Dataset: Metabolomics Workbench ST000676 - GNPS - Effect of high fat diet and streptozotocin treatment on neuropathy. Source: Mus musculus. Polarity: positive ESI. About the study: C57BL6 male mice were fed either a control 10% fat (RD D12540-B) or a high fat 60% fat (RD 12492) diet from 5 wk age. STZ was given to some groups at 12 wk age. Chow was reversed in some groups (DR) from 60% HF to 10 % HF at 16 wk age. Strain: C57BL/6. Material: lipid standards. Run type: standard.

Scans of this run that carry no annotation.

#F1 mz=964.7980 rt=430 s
> 25 %: 574.5161 964.7878
5–25 %: 413.2639

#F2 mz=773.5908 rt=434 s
> 25 %: 762.5996
5–25 %: 184.0726 725.5037 773.5868
≤ 5 %: 579.5280 601.5170 763.6113

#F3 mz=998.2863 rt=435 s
> 25 %: 998.2874
5–25 %: 281.0501 355.0739 371.1009 429.0881 503.1103 579.5389 720.5428 963.2679
≤ 5 %: 341.0076 341.0225 429.0743 445.1004 445.1255 445.1367 579.5119 720.5869 963.2316

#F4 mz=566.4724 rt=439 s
> 25 %: 447.3705 465.4011 548.5557 549.4555 566.4666
5–25 %: 149.0967 465.3733 531.4525
≤ 5 %: 195.0982 505.4525

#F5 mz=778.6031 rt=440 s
> 25 %: 579.5342 778.6022
5–25 %: 720.5494
≤ 5 %: 59.0647 743.6008 761.6301

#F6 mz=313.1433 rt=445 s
> 25 %: 91.0566 149.0240 205.0852 313.1400

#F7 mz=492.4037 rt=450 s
> 25 %: 102.1285 492.4089
5–25 %: 391.2824
≤ 5 %: 410.4381

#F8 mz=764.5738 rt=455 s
> 25 %: 764.5708
5–25 %: 102.1289 579.5336 607.3875 663.4525
≤ 5 %: 184.0730 495.2630 551.3306 762.1273

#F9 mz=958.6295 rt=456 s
> 25 %: 663.4523 680.4761
5–25 %: 607.3920
≤ 5 %: 551.3261

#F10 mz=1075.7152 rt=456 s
> 25 %: 685.4327 1075.7057
5–25 %: 413.2668

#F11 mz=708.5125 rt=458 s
> 25 %: 663.4509 708.5058
5–25 %: 495.2638 551.3226 607.3889
≤ 5 %: 439.2053

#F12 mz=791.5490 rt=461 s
> 25 %: 791.5483
5–25 %: 87.0570 129.1017 184.0743 685.4354
≤ 5 %: 789.0868

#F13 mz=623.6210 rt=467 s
> 25 %: 623.6221
5–25 %: 606.4987 614.9328
≤ 5 %: 88.1101 419.1861

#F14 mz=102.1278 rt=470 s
> 25 %: 60.0473 102.1292
5–25 %: 60.0834

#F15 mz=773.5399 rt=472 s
> 25 %: 111.0926 773.5419

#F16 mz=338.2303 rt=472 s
> 25 %: 59.0632 60.0825 321.3172 338.2350
5–25 %: 57.0713 60.0655 149.0182 256.2614 279.1572 280.1049
≤ 5 %: 88.1182 101.0586 111.1137 114.0904 205.0988 303.3146 321.2812

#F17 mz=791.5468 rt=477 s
> 25 %: 129.1030 184.0727
5–25 %: 87.0548

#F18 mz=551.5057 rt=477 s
> 25 %: 551.4984
≤ 5 %: 109.1065 327.0686 327.0864 383.1365 439.1893 495.2630 533.3183

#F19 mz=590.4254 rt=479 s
> 25 %: 590.4250
5–25 %: 489.2785 573.3872 573.4114
≤ 5 %: 291.2316 403.2256 427.2842

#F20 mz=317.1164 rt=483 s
> 25 %: 317.1135
5–25 %: 256.9612 256.9783
≤ 5 %: 146.0820 168.9440 214.9634 272.9873 300.1864

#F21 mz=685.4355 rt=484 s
> 25 %: 685.4336
5–25 %: 341.0172 342.0186 429.0856 430.0883
≤ 5 %: 207.0326 208.0324 221.0837 222.0846 267.0002 267.9983 281.0479 282.0515 355.0707 356.0701 401.9813 446.1318 490.0451

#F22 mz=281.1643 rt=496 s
> 25 %: 149.0232 150.0268 151.0280 281.1641
5–25 %: 121.0282 205.0840 206.0907 207.0928
≤ 5 %: 123.0337

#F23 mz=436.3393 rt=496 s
> 25 %: 149.0304 235.0675 261.0416 377.1270 391.2907 419.3179 419.3801
5–25 %: 89.1145 149.0192 217.0643 279.1693 395.0937
≤ 5 %: 127.1513 217.0487

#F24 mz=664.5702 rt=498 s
> 25 %: 495.2686 496.2697 552.3311 608.3951
5–25 %: 439.2025 440.2062 551.3332 607.3931 629.5274 664.5777
≤ 5 %: 384.1579 629.5591 646.5526

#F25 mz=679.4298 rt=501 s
> 25 %: 511.2422 567.3062 623.3670 679.4351
5–25 %: 455.1798 663.4587
≤ 5 %: 399.1282 581.5382 662.4482

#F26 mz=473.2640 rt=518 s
> 25 %: 413.2682 473.2612
5–25 %: 59.0650
≤ 5 %: 200.0629 301.1392 327.8138 413.0337 414.2594 415.0973 456.3556

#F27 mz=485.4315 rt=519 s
> 25 %: 59.0624 301.1465 425.9220 468.3602 485.4322
5–25 %: 467.2810

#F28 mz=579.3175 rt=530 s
> 25 %: 301.1397

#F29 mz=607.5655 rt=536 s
> 25 %: 607.5664
5–25 %: 439.2009 495.2628 551.3347
≤ 5 %: 71.0888 81.0690 295.2253 329.1550 383.1409 495.2291 495.2950 525.4728 551.3065

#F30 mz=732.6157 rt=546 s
> 25 %: 715.5845
5–25 %: 120.9983 193.0142 211.0257 253.2925 373.2690 445.2979 463.3198 715.6199
≤ 5 %: 102.9851 373.2844 463.3061
